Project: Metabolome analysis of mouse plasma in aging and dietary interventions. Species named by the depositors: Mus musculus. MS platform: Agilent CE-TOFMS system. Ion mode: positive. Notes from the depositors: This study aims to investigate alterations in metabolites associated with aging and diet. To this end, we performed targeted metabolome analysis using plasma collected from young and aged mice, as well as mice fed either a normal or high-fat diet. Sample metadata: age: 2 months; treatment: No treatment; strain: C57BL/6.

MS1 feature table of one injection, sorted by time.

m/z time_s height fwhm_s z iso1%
51.106 776 2.4e3 141 - -
129.033 777 6.6e3 8 - -
66.672 777 4.4e3 8 - -
66.253 778 7.9e3 7 - -
66.521 778 4.9e3 5 - -
67.133 778 4.4e3 9 - -
135.024 778 3.7e3 9 - -
385.299 778 2.3e3 4 1 29
65.996 779 8.6e3 9 - -
66.230 779 8.0e3 8 - -
66.719 779 4.1e3 7 - -
139.051 780 5.7e3 5 - -
425.220 780 6.2e3 5 - -
141.065 780 2.2e3 3 - -
77.047 781 5.0e3 4 - -
64.020 782 2.9e3 4 - -
135.028 782 3.4e3 49 - -
66.813 784 3.5e3 5 - -
457.353 784 3.0e3 32 - -
164.985 784 2.9e3 60 - -
67.422 784 2.3e3 7 - -
134.039 785 2.6e3 67 - -
66.024 786 9.0e3 5 - -
107.069 786 3.5e3 5 - -
162.996 786 4.2e3 11 - -
107.073 788 3.8e3 3 - -
67.332 788 2.5e3 5 - -
135.024 788 3.4e3 5 - -
67.238 788 2.8e3 5 - -
425.213 790 6.6e3 39 - -
182.033 790 3.4e3 81 - -
66.286 791 7.3e3 6 - -
369.302 792 4.5e3 27 - -
67.356 792 2.6e3 6 - -
97.172 792 3.7e3 23 - -
64.016 792 3.1e3 6 - -
84.073 793 2.4e3 5 - -
83.150 795 2.6e3 11 - -
107.069 796 3.6e3 10 - -
153.036 797 7.2e3 7 - -
